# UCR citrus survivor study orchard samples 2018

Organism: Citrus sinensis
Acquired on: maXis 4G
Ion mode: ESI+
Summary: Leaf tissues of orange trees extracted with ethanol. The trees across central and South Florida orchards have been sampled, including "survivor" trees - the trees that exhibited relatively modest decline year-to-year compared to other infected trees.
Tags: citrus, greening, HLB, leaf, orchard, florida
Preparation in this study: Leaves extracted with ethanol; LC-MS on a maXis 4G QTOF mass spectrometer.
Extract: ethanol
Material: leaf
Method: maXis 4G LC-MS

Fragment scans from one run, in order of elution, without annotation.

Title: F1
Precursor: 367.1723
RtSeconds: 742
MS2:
1. 95.087|18
2. 137.064|20
3. 177.091|27
4. 181.084|40
5. 193.087|44
6. 237.112|100
7. 238.010|21
8. 239.127|20
9. 277.145|22
10. 293.138|19
11. 307.187|34
12. 365.140|60
13. 365.197|44
14. 367.169|94
END

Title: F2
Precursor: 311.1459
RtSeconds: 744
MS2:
1. 123.041|44
2. 131.047|31
3. 163.071|30
4. 171.044|26
5. 189.053|40
6. 198.190|32
7. 213.057|26
8. 215.071|37
9. 237.117|26
10. 243.066|59
11. 251.122|31
12. 258.079|26
13. 309.134|100
14. 309.160|72
END

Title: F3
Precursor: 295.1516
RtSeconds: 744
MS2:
1. 111.003|16
2. 125.021|16
3. 158.107|14
4. 160.113|14
5. 179.068|20
6. 180.069|17
7. 184.890|20
8. 190.062|17
9. 196.104|15
10. 223.088|14
11. 234.118|27
12. 235.127|14
13. 293.129|31
14. 295.154|100
END

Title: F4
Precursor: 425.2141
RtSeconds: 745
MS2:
1. 109.104|17
2. 137.058|29
3. 165.048|16
4. 165.093|18
5. 179.068|15
6. 189.090|15
7. 209.079|17
8. 249.119|14
9. 253.105|19
10. 295.148|30
11. 423.162|16
12. 423.191|23
13. 423.239|32
14. 425.215|100
END

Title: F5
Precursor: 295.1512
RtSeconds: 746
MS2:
1. 101.058|15
2. 121.101|12
3. 136.050|11
4. 178.074|14
5. 195.095|12
6. 215.071|13
7. 221.080|13
8. 235.128|14
9. 236.085|13
10. 237.107|39
11. 241.094|11
12. 279.244|17
13. 286.009|13
14. 295.154|100
END

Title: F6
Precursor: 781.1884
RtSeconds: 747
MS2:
1. 90.974|4
2. 115.079|3
3. 225.044|4
4. 237.106|4
5. 281.054|6
6. 355.071|5
7. 356.064|6
8. 371.099|12
9. 372.109|4
10. 373.086|5
11. 446.129|3
12. 523.259|4
13. 653.451|3
14. 781.188|100
END

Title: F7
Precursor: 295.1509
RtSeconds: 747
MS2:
1. 90.977|26
2. 123.042|35
3. 129.072|17
4. 133.099|23
5. 158.956|15
6. 179.102|19
7. 195.101|47
8. 213.060|23
9. 235.134|27
10. 236.126|20
11. 237.109|73
12. 246.844|15
13. 285.146|19
14. 295.150|100
END

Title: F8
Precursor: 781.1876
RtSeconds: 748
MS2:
1. 143.076|4
2. 148.999|5
3. 223.065|4
4. 224.069|5
5. 357.068|7
6. 371.104|5
7. 372.101|5
8. 391.134|4
9. 430.089|6
10. 447.118|7
11. 778.598|3
12. 779.472|4
13. 779.597|4
14. 781.190|100
END

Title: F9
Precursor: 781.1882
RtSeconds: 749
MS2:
1. 123.041|16
2. 123.078|9
3. 175.977|7
4. 211.102|7
5. 225.048|7
6. 295.158|7
7. 372.104|10
8. 380.755|8
9. 447.116|7
10. 655.465|9
11. 777.464|7
12. 779.392|7
13. 779.484|8
14. 781.183|100
END

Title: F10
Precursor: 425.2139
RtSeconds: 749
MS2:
1. 123.043|43
2. 139.077|18
3. 151.113|17
4. 179.103|21
5. 181.050|30
6. 181.160|17
7. 197.076|21
8. 199.073|18
9. 214.013|18
10. 221.119|20
11. 229.078|20
12. 423.204|29
13. 423.244|36
14. 425.215|100
END

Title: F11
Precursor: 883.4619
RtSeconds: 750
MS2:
1. 111.079|7
2. 123.034|7
3. 139.112|8
4. 236.237|9
5. 270.985|15
6. 329.024|21
7. 375.234|8
8. 445.230|7
9. 605.236|40
10. 606.235|20
11. 608.234|7
12. 721.490|8
13. 879.583|7
14. 883.464|100
END

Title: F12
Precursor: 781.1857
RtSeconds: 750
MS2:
1. 119.085|11
2. 139.069|11
3. 148.120|10
4. 154.057|10
5. 211.104|16
6. 237.147|10
7. 267.004|19
8. 372.104|15
9. 376.296|10
10. 394.416|10
11. 467.369|9
12. 655.450|19
13. 777.619|16
14. 781.188|100
END

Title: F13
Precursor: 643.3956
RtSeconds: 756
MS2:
1. 121.012|9
2. 125.024|10
3. 149.000|10
4. 165.052|12
5. 178.083|9
6. 197.077|13
7. 251.129|9
8. 267.118|9
9. 320.859|8
10. 387.147|9
11. 517.379|23
12. 535.402|13
13. 639.265|9
14. 643.392|100
END

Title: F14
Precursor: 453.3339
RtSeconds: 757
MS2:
1. 123.038|7
2. 181.081|8
3. 187.036|70
4. 209.081|7
5. 223.097|8
6. 229.088|9
7. 233.124|7
8. 237.113|8
9. 265.144|7
10. 268.115|7
11. 451.143|8
12. 451.197|11
13. 451.234|19
14. 453.334|100
END

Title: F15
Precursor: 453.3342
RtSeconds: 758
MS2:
1. 107.967|11
2. 149.055|13
3. 187.037|94
4. 188.035|15
5. 213.076|15
6. 253.098|14
7. 261.791|13
8. 283.116|24
9. 309.147|13
10. 370.782|12
11. 451.163|18
12. 451.198|20
13. 451.236|31
14. 453.330|100
END

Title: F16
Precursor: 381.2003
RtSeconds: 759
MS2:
1. 137.057|16
2. 200.145|12
3. 207.172|11
4. 209.084|15
5. 217.050|16
6. 227.107|16
7. 229.090|19
8. 257.080|18
9. 258.079|22
10. 281.137|17
11. 313.145|100
12. 314.148|28
13. 379.167|31
14. 381.195|56
END

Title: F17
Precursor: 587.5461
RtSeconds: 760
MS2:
1. 179.140|7
2. 253.105|5
3. 258.091|6
4. 263.115|5
5. 265.085|9
6. 266.100|6
7. 277.145|5
8. 283.111|6
9. 326.078|5
10. 327.178|8
11. 349.143|12
12. 432.197|5
13. 585.295|8
14. 587.552|100
END

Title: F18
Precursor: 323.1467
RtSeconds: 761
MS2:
1. 155.082|3
2. 235.129|3
3. 239.069|8
4. 241.047|5
5. 261.891|5
6. 271.099|7
7. 281.080|23
8. 297.115|5
9. 299.090|6
10. 321.095|4
11. 321.131|6
12. 321.170|4
13. 321.197|5
14. 323.145|100
END

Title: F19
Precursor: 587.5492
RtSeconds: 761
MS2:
1. 123.041|3
2. 137.051|6
3. 165.125|3
4. 166.131|3
5. 193.083|5
6. 194.091|4
7. 197.084|4
8. 251.071|4
9. 285.117|3
10. 311.140|4
11. 345.245|4
12. 349.147|6
13. 363.230|5
14. 587.551|100
END

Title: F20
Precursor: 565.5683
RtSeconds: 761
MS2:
1. 195.096|7
2. 229.079|7
3. 281.296|24
4. 282.280|100
5. 283.280|19
6. 284.291|8
7. 299.308|16
8. 309.324|19
9. 310.312|78
10. 311.308|24
11. 319.185|7
12. 327.332|28
13. 550.518|6
14. 565.569|70
END

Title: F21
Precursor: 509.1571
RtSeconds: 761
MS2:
1. 80.948|18
2. 82.946|14
3. 114.068|11
4. 123.041|14
5. 251.069|32
6. 281.078|100
7. 282.080|30
8. 285.109|20
9. 299.086|18
10. 300.751|15
11. 364.807|12
12. 447.194|13
13. 506.145|13
14. 507.328|15
END

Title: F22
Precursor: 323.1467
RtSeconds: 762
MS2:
1. 123.041|4
2. 185.061|6
3. 213.055|5
4. 235.132|5
5. 255.063|5
6. 261.900|5
7. 267.066|4
8. 281.083|16
9. 282.082|5
10. 299.097|4
11. 321.136|5
12. 321.169|5
13. 321.198|7
14. 323.147|100
END

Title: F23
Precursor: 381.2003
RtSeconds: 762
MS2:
1. 121.064|9
2. 123.039|8
3. 135.048|7
4. 137.056|8
5. 199.109|11
6. 215.069|15
7. 255.097|8
8. 257.080|11
9. 265.087|7
10. 271.095|16
11. 313.146|100
12. 379.140|10
13. 379.174|11
14. 379.249|19
END

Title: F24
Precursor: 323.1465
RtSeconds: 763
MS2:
1. 210.886|8
2. 211.078|10
3. 235.134|8
4. 239.072|10
5. 241.049|8
6. 243.065|11
7. 243.885|9
8. 259.093|9
9. 261.894|14
10. 265.104|8
11. 271.095|9
12. 281.080|16
13. 299.089|11
14. 323.147|100
END

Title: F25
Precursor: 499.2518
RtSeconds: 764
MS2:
1. 81.072|22
2. 123.037|28
3. 135.077|22
4. 137.059|20
5. 143.959|21
6. 155.177|20
7. 159.120|23
8. 181.083|30
9. 251.122|24
10. 259.103|32
11. 354.905|23
12. 497.235|71
13. 497.276|67
14. 499.251|100
END

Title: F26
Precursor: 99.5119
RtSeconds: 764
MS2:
1. 78.998|17
2. 83.998|10
3. 88.005|10
4. 89.004|7
5. 96.961|7
6. 97.009|100
7. 98.008|32
END

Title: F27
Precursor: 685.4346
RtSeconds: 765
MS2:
1. 123.039|14
2. 125.072|13
3. 181.093|15
4. 197.082|16
5. 205.161|14
6. 235.132|14
7. 327.174|16
8. 349.130|14
9. 397.194|17
10. 441.114|13
11. 683.326|13
12. 683.474|21
13. 683.565|21
14. 685.432|100
END

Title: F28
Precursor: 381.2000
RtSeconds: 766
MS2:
1. 115.966|9
2. 121.063|10
3. 137.048|10
4. 193.085|21
5. 215.036|12
6. 251.084|11
7. 253.100|13
8. 257.078|17
9. 271.098|14
10. 313.142|100
11. 314.144|31
12. 321.164|11
13. 379.226|14
14. 379.251|12
END

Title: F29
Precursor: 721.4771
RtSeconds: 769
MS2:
1. 111.077|14
2. 121.102|15
3. 148.997|30
4. 151.150|15
5. 161.134|25
6. 205.009|15
7. 229.094|16
8. 417.226|15
9. 587.542|18
10. 595.458|25
11. 597.484|15
12. 599.497|31
13. 685.449|25
14. 721.472|100
END

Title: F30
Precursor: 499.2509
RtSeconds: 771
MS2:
1. 137.052|23
2. 140.050|23
3. 164.080|24
4. 181.087|20
5. 219.101|17
6. 230.835|20
7. 271.155|22
8. 288.176|21
9. 318.926|18
10. 383.195|22
11. 496.258|24
12. 497.249|79
13. 497.285|50
14. 499.252|100
END

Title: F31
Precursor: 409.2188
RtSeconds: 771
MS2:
1. 123.039|39
2. 177.088|29
3. 229.874|18
4. 237.110|20
5. 241.045|17
6. 271.180|20
7. 307.148|20
8. 345.230|22
9. 349.197|49
10. 351.177|28
11. 407.159|26
12. 407.203|76
13. 407.276|37
14. 409.219|100
END

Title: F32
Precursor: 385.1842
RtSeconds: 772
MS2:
1. 85.102|13
2. 123.041|39
3. 138.064|16
4. 177.094|12
5. 181.070|11
6. 215.088|12
7. 227.052|12
8. 255.123|51
9. 311.154|12
10. 315.160|14
11. 327.153|13
12. 383.165|32
13. 383.207|41
14. 385.180|100
END

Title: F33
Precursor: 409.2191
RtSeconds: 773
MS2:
1. 81.071|14
2. 95.048|14
3. 154.980|15
4. 171.102|17
5. 179.064|16
6. 182.150|14
7. 235.095|22
8. 277.135|23
9. 277.252|16
10. 325.157|14
11. 378.162|14
12. 407.180|24
13. 407.241|25
14. 409.223|100
END

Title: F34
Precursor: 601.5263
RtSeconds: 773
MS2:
1. 123.040|16
2. 125.061|18
3. 126.065|17
4. 135.116|21
5. 139.077|16
6. 140.109|18
7. 149.023|17
8. 301.070|16
9. 339.274|17
10. 345.234|18
11. 460.232|16
12. 599.293|44
13. 599.455|21
14. 601.524|100
END

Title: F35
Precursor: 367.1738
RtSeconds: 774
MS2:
1. 80.948|24
2. 123.042|41
3. 163.072|15
4. 177.087|20
5. 183.062|18
6. 237.108|51
7. 281.108|16
8. 291.126|18
9. 311.164|15
10. 365.139|39
11. 365.160|55
12. 365.201|45
13. 365.266|30
14. 367.175|100
END

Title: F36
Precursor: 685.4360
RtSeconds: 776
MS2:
1. 123.044|20
2. 137.062|25
3. 239.184|14
4. 261.105|14
5. 265.111|14
6. 272.104|15
7. 305.140|15
8. 317.201|14
9. 365.189|23
10. 515.375|16
11. 683.325|22
12. 683.387|16
13. 683.560|19
14. 685.430|100
END

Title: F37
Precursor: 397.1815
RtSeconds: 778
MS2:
1. 82.949|29
2. 123.042|43
3. 137.057|27
4. 138.067|22
5. 173.062|22
6. 181.083|29
7. 183.107|30
8. 209.079|46
9. 213.077|26
10. 223.099|32
11. 237.106|24
12. 244.134|37
13. 395.164|41
14. 395.207|100
END

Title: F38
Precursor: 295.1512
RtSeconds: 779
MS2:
1. 83.013|13
2. 90.976|32
3. 93.025|13
4. 123.040|40
5. 140.152|15
6. 158.962|20
7. 163.074|20
8. 172.918|14
9. 235.119|14
10. 237.114|17
11. 241.086|16
12. 293.138|32
13. 293.170|20
14. 295.154|100
END

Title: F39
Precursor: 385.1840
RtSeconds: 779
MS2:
1. 130.965|19
2. 137.058|46
3. 169.043|20
4. 177.092|31
5. 183.063|21
6. 184.867|20
7. 200.113|20
8. 221.109|19
9. 295.162|19
10. 305.177|19
11. 345.235|20
12. 383.177|51
13. 383.276|20
14. 385.184|100
END

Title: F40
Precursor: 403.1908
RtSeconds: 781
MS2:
1. 111.045|13
2. 111.081|17
3. 188.045|15
4. 197.149|12
5. 246.148|12
6. 293.110|14
7. 317.218|20
8. 335.125|15
9. 336.133|18
10. 345.236|13
11. 346.126|15
12. 401.180|28
13. 401.221|14
14. 403.188|100
END

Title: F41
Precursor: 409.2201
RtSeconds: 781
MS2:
1. 151.037|14
2. 197.079|13
3. 206.889|13
4. 237.105|14
5. 238.116|14
6. 243.014|21
7. 263.165|15
8. 293.173|16
9. 307.158|14
10. 392.243|14
11. 407.089|14
12. 407.199|35
13. 407.246|22
14. 409.218|100
END

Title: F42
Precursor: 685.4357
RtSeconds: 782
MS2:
1. 97.069|24
2. 109.099|21
3. 123.039|38
4. 161.059|19
5. 185.155|20
6. 239.075|19
7. 239.122|27
8. 249.113|19
9. 250.114|19
10. 325.157|20
11. 360.323|22
12. 381.221|18
13. 563.498|24
14. 685.428|100
END

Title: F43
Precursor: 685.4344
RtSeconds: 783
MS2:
1. 103.013|15
2. 123.084|19
3. 133.100|18
4. 137.059|16
5. 149.055|19
6. 256.963|15
7. 273.073|24
8. 345.223|15
9. 394.242|15
10. 517.457|16
11. 683.363|23
12. 683.469|21
13. 683.567|16
14. 685.436|100
END

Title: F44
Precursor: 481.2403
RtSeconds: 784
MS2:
1. 137.052|19
2. 140.077|18
3. 165.027|24
4. 172.062|15
5. 189.057|16
6. 235.129|16
7. 251.044|23
8. 251.070|100
9. 252.071|21
10. 265.099|22
11. 309.131|17
12. 479.227|43
13. 479.362|23
14. 481.234|51
END

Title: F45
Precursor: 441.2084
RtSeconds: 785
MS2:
1. 123.044|23
2. 125.024|13
3. 165.052|19
4. 169.085|18
5. 181.081|22
6. 193.089|22
7. 197.089|18
8. 229.079|21
9. 251.164|13
10. 284.124|13
11. 295.154|22
12. 439.201|32
13. 439.225|35
14. 441.210|100
END

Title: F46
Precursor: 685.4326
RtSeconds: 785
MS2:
1. 95.084|27
2. 123.042|12
3. 211.095|10
4. 223.097|9
5. 253.090|9
6. 271.127|10
7. 324.109|9
8. 339.183|14
9. 399.162|11
10. 441.118|10
11. 457.231|9
12. 640.180|10
13. 648.780|11
14. 685.431|100
END

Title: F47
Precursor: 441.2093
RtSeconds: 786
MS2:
1. 83.086|23
2. 121.059|23
3. 123.041|47
4. 125.024|24
5. 137.060|45
6. 181.082|36
7. 198.079|23
8. 200.873|24
9. 237.111|48
10. 253.143|35
11. 295.150|23
12. 439.195|62
13. 439.229|68
14. 441.207|100
END

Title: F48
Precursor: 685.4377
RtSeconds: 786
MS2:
1. 123.040|37
2. 141.062|12
3. 177.093|12
4. 195.106|12
5. 207.099|11
6. 223.092|14
7. 237.109|11
8. 253.091|13
9. 254.109|16
10. 295.160|17
11. 395.213|11
12. 482.006|18
13. 683.320|12
14. 685.440|100
END

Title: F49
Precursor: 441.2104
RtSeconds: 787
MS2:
1. 80.950|20
2. 123.041|46
3. 124.045|20
4. 137.060|30
5. 165.051|21
6. 181.080|28
7. 193.088|25
8. 239.089|26
9. 251.127|28
10. 311.143|35
11. 381.186|26
12. 439.191|73
13. 439.233|98
14. 441.212|100
END

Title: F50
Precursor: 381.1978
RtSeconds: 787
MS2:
1. 111.049|10
2. 209.080|26
3. 215.034|14
4. 229.092|10
5. 237.103|16
6. 251.124|13
7. 257.079|31
8. 313.147|100
9. 314.158|21
10. 323.153|11
11. 335.182|10
12. 379.165|15
13. 379.212|15
14. 379.277|14
END

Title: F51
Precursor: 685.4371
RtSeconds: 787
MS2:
1. 181.086|17
2. 195.093|10
3. 197.073|18
4. 209.098|11
5. 269.132|15
6. 279.154|13
7. 307.158|16
8. 307.188|12
9. 351.141|13
10. 471.014|11
11. 642.969|14
12. 683.374|13
13. 683.524|15
14. 685.437|100
END

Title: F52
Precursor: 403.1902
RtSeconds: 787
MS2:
1. 90.974|35
2. 123.039|36
3. 137.058|41
4. 179.070|16
5. 197.082|20
6. 211.092|21
7. 334.126|22
8. 335.123|59
9. 343.229|24
10. 364.969|19
11. 374.834|17
12. 401.183|45
13. 401.295|36
14. 403.193|100
END

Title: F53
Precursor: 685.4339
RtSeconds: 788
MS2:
1. 93.064|7
2. 98.918|6
3. 123.040|8
4. 158.967|10
5. 185.006|7
6. 187.101|7
7. 197.085|8
8. 216.925|6
9. 471.767|6
10. 489.801|7
11. 573.966|7
12. 665.378|7
13. 683.608|7
14. 685.434|100
END

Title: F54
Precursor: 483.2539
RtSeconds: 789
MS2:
1. 123.041|21
2. 192.076|13
3. 209.073|28
4. 235.903|14
5. 239.097|20
6. 239.124|16
7. 241.117|17
8. 259.101|22
9. 268.026|13
10. 281.094|16
11. 311.142|15
12. 481.243|78
13. 481.356|16
14. 483.261|100
END

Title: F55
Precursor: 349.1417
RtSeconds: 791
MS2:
1. 101.056|10
2. 123.040|10
3. 137.061|15
4. 151.151|10
5. 167.042|9
6. 180.871|10
7. 233.113|12
8. 287.165|10
9. 289.143|16
10. 291.158|20
11. 292.160|13
12. 311.122|18
13. 347.219|11
14. 349.143|100
END

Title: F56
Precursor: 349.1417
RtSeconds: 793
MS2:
1. 112.959|8
2. 121.095|7
3. 185.078|6
4. 253.073|7
5. 290.216|6
6. 291.153|21
7. 291.238|7
8. 293.143|6
9. 293.169|5
10. 347.126|6
11. 347.181|7
12. 347.214|12
13. 347.245|8
14. 349.145|100
END

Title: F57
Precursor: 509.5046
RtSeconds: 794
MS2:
1. 153.053|28
2. 225.233|24
3. 251.070|27
4. 252.078|35
5. 253.268|31
6. 254.248|100
7. 267.123|36
8. 281.079|88
9. 281.296|47
10. 282.278|74
11. 299.088|27
12. 310.317|38
13. 507.291|40
14. 509.509|92
END

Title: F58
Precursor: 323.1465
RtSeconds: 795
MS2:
1. 155.085|6
2. 164.081|4
3. 175.036|4
4. 239.069|6
5. 241.050|4
6. 243.069|4
7. 265.104|8
8. 271.099|14
9. 279.909|4
10. 281.080|25
11. 282.084|12
12. 321.132|5
13. 321.199|6
14. 323.146|100
END

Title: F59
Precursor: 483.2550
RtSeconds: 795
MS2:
1. 123.084|21
2. 139.075|20
3. 197.083|19
4. 223.095|20
5. 235.098|29
6. 252.069|26
7. 259.093|59
8. 293.177|22
9. 312.177|32
10. 324.153|23
11. 371.106|22
12. 407.190|21
13. 481.245|99
14. 483.259|100
END

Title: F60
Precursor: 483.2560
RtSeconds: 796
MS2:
1. 123.042|57
2. 149.059|16
3. 177.088|24
4. 181.082|16
5. 235.136|18
6. 251.124|13
7. 252.072|16
8. 286.098|13
9. 295.153|14
10. 313.136|17
11. 481.240|60
12. 481.280|20
13. 481.387|16
14. 483.259|100
END

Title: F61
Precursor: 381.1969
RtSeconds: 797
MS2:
1. 123.041|17
2. 137.056|14
3. 179.107|14
4. 203.041|15
5. 207.106|13
6. 229.047|16
7. 251.090|24
8. 251.125|16
9. 261.143|19
10. 271.094|25
11. 272.105|15
12. 313.143|100
13. 319.177|13
14. 379.174|33
END

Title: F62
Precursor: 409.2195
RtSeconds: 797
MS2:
1. 97.103|17
2. 191.106|15
3. 193.083|23
4. 223.088|19
5. 238.908|16
6. 249.107|16
7. 253.111|15
8. 255.117|18
9. 289.190|16
10. 319.191|16
11. 381.183|17
12. 407.162|35
13. 407.204|78
14. 409.218|100
END

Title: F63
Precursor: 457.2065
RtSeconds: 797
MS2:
1. 97.062|28
2. 123.041|100
3. 183.061|29
4. 191.074|21
5. 197.076|24
6. 209.078|38
7. 211.099|22
8. 237.108|38
9. 271.115|30
10. 325.135|27
11. 349.170|22
12. 455.143|35
13. 455.223|73
14. 457.204|72
END

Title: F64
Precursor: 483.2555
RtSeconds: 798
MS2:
1. 115.999|14
2. 179.067|27
3. 181.084|23
4. 193.082|14
5. 233.228|15
6. 237.109|20
7. 267.115|18
8. 279.121|21
9. 295.152|20
10. 425.317|15
11. 440.326|22
12. 441.114|15
13. 481.245|100
14. 483.256|96
END

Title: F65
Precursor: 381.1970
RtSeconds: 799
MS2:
1. 123.042|11
2. 137.057|17
3. 179.104|8
4. 207.066|11
5. 211.077|8
6. 223.092|8
7. 257.078|17
8. 271.096|14
9. 275.160|8
10. 295.156|16
11. 313.144|100
12. 314.142|13
13. 323.151|11
14. 379.170|21
END

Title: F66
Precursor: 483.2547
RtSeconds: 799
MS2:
1. 109.071|28
2. 121.059|24
3. 123.042|21
4. 147.002|24
5. 181.084|34
6. 194.091|28
7. 237.112|34
8. 255.109|29
9. 259.097|29
10. 357.200|21
11. 441.124|19
12. 481.235|100
13. 481.285|37
14. 483.249|65
END

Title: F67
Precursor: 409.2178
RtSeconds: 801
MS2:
1. 116.082|18
2. 137.051|18
3. 181.080|27
4. 181.125|22
5. 209.088|22
6. 223.095|29
7. 237.109|19
8. 277.141|23
9. 279.156|20
10. 283.123|21
11. 407.107|30
12. 407.193|50
13. 407.245|63
14. 409.219|100
END

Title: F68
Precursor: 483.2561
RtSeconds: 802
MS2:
1. 123.043|31
2. 181.045|33
3. 181.084|19
4. 197.075|25
5. 209.077|22
6. 233.121|22
7. 238.113|26
8. 251.118|24
9. 253.108|22
10. 265.102|21
11. 277.138|29
12. 481.244|100
13. 481.379|21
14. 483.254|58
END

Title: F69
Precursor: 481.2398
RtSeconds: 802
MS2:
1. 123.043|25
2. 125.019|34
3. 163.072|38
4. 165.053|27
5. 169.047|28
6. 181.084|30
7. 237.110|46
8. 251.070|100
9. 269.079|25
10. 478.292|27
11. 479.223|37
12. 479.256|38
13. 479.314|35
14. 479.339|25
END

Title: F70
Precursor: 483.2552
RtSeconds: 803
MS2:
1. 123.041|18
2. 137.059|20
3. 181.082|53
4. 193.122|21
5. 197.084|46
6. 237.109|26
7. 240.175|18
8. 269.153|19
9. 441.116|22
10. 453.325|19
11. 480.236|32
12. 481.251|69
13. 481.365|24
14. 483.253|100
END

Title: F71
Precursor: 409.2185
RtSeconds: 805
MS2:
1. 137.058|17
2. 156.956|14
3. 163.072|18
4. 237.110|26
5. 251.124|16
6. 300.128|13
7. 339.133|20
8. 341.153|23
9. 349.200|16
10. 351.148|13
11. 407.201|100
12. 407.238|67
13. 407.307|13
14. 409.222|68
END

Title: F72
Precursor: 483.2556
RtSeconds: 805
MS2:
1. 95.045|26
2. 124.049|22
3. 149.019|23
4. 192.084|23
5. 193.083|43
6. 223.096|35
7. 225.098|22
8. 250.123|23
9. 257.075|27
10. 346.186|24
11. 381.189|28
12. 441.116|30
13. 481.198|34
14. 481.257|100
END

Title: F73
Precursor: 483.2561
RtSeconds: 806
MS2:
1. 123.043|58
2. 137.060|24
3. 169.084|20
4. 193.090|28
5. 229.087|21
6. 251.071|20
7. 251.123|22
8. 253.114|26
9. 353.181|34
10. 440.814|23
11. 441.115|37
12. 480.274|27
13. 481.251|100
14. 483.253|53
END

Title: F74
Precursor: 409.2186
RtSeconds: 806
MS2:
1. 123.041|12
2. 137.056|12
3. 163.073|15
4. 179.051|14
5. 191.071|13
6. 195.105|16
7. 223.097|19
8. 233.111|18
9. 335.181|19
10. 349.197|16
11. 351.177|12
12. 407.199|62
13. 407.248|31
14. 409.220|100
END

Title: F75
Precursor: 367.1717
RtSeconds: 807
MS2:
1. 80.949|25
2. 95.091|18
3. 123.041|27
4. 137.058|68
5. 163.075|20
6. 164.081|20
7. 193.081|18
8. 195.099|38
9. 237.109|89
10. 249.110|16
11. 365.109|35
12. 365.154|52
13. 365.194|50
14. 367.175|100
END

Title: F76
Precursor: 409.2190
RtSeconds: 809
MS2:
1. 153.056|11
2. 179.066|23
3. 191.022|12
4. 193.123|11
5. 197.076|20
6. 251.127|18
7. 267.125|12
8. 341.160|13
9. 348.216|18
10. 351.167|14
11. 361.978|11
12. 407.205|100
13. 407.333|11
14. 409.222|61
END

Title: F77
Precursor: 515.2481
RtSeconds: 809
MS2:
1. 137.055|61
2. 181.083|66
3. 223.101|38
4. 261.142|32
5. 293.142|29
6. 295.159|25
7. 311.149|52
8. 385.176|42
9. 426.795|42
10. 489.800|52
11. 512.503|33
12. 513.269|100
13. 513.496|33
14. 515.254|80
END

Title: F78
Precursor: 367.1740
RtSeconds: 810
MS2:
1. 107.972|11
2. 123.042|23
3. 137.057|30
4. 177.084|10
5. 179.068|16
6. 235.049|10
7. 237.112|39
8. 249.146|9
9. 253.137|10
10. 295.114|13
11. 307.121|10
12. 309.124|10
13. 365.193|58
14. 367.175|100
END

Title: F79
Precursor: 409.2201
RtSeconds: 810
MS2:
1. 99.048|14
2. 123.040|25
3. 179.065|14
4. 195.060|19
5. 205.046|15
6. 209.080|18
7. 223.097|33
8. 243.061|14
9. 277.146|27
10. 339.131|16
11. 407.166|38
12. 407.201|76
13. 407.250|40
14. 409.218|100
END

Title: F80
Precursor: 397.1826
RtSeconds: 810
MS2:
1. 80.947|45
2. 90.975|23
3. 137.059|39
4. 140.079|29
5. 195.097|37
6. 195.119|27
7. 197.080|29
8. 209.083|35
9. 226.947|25
10. 227.049|27
11. 307.198|26
12. 395.164|97
13. 395.206|100
14. 395.243|52
END

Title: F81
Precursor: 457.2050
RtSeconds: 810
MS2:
1. 111.119|23
2. 123.043|45
3. 137.055|66
4. 211.090|23
5. 213.049|24
6. 221.111|32
7. 223.945|20
8. 229.082|27
9. 255.132|23
10. 313.119|21
11. 346.891|23
12. 441.393|22
13. 455.232|68
14. 457.201|100
END

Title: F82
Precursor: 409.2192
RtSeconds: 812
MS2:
1. 123.041|24
2. 125.022|17
3. 177.089|23
4. 194.113|16
5. 205.085|19
6. 209.076|16
7. 235.094|19
8. 309.212|17
9. 407.168|29
10. 407.202|83
11. 407.235|30
12. 407.306|22
13. 407.348|23
14. 409.221|100
END

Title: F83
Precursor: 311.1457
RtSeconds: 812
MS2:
1. 97.064|8
2. 123.042|15
3. 129.056|9
4. 181.083|19
5. 187.996|8
6. 195.101|8
7. 200.054|8
8. 225.113|8
9. 237.108|11
10. 243.068|10
11. 253.108|13
12. 257.086|15
13. 309.129|41
14. 311.144|100
END

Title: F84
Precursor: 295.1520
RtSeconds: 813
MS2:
1. 90.976|7
2. 158.961|8
3. 179.069|26
4. 179.105|8
5. 181.083|9
6. 195.099|26
7. 223.122|8
8. 227.961|8
9. 228.875|9
10. 235.126|8
11. 237.109|36
12. 265.102|7
13. 293.169|29
14. 295.154|100
END

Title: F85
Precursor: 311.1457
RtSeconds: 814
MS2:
1. 123.045|17
2. 137.062|23
3. 139.073|17
4. 169.105|27
5. 181.079|18
6. 183.058|30
7. 194.041|16
8. 244.065|18
9. 247.127|16
10. 257.065|27
11. 261.141|16
12. 309.140|29
13. 309.169|75
14. 311.148|100
END

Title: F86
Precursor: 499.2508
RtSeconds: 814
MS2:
1. 123.043|23
2. 179.108|20
3. 181.082|37
4. 191.072|22
5. 197.079|21
6. 221.076|23
7. 239.089|23
8. 253.108|21
9. 259.099|30
10. 269.090|23
11. 311.145|27
12. 443.224|24
13. 497.242|100
14. 499.256|97
END

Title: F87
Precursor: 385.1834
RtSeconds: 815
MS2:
1. 123.043|45
2. 125.019|17
3. 137.057|24
4. 179.069|13
5. 179.103|20
6. 181.084|31
7. 183.066|19
8. 197.080|17
9. 253.104|26
10. 255.123|30
11. 311.146|15
12. 383.162|41
13. 383.201|38
14. 385.181|100
END

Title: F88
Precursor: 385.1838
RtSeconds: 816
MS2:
1. 93.029|14
2. 123.041|45
3. 125.057|17
4. 135.081|13
5. 136.084|12
6. 137.057|58
7. 195.104|15
8. 197.082|24
9. 209.080|34
10. 255.119|39
11. 325.133|16
12. 383.162|58
13. 383.203|75
14. 385.184|100
END

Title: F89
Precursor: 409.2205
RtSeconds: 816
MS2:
1. 107.046|21
2. 123.041|29
3. 132.987|27
4. 163.073|19
5. 177.087|19
6. 179.106|23
7. 194.123|19
8. 195.109|35
9. 349.192|21
10. 351.137|23
11. 407.169|45
12. 407.209|44
13. 407.251|47
14. 409.216|100
END

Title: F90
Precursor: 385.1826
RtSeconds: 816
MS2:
1. 121.062|12
2. 123.041|41
3. 137.057|54
4. 151.082|11
5. 183.063|12
6. 184.065|12
7. 197.089|12
8. 253.104|12
9. 253.138|12
10. 255.122|30
11. 309.134|14
12. 327.164|18
13. 383.171|62
14. 385.180|100
END

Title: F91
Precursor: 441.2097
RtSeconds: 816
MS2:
1. 123.041|26
2. 151.071|29
3. 251.134|34
4. 253.146|35
5. 268.102|21
6. 282.143|20
7. 306.995|22
8. 309.122|20
9. 309.159|20
10. 333.170|21
11. 365.166|21
12. 439.191|50
13. 439.237|62
14. 441.211|100
END
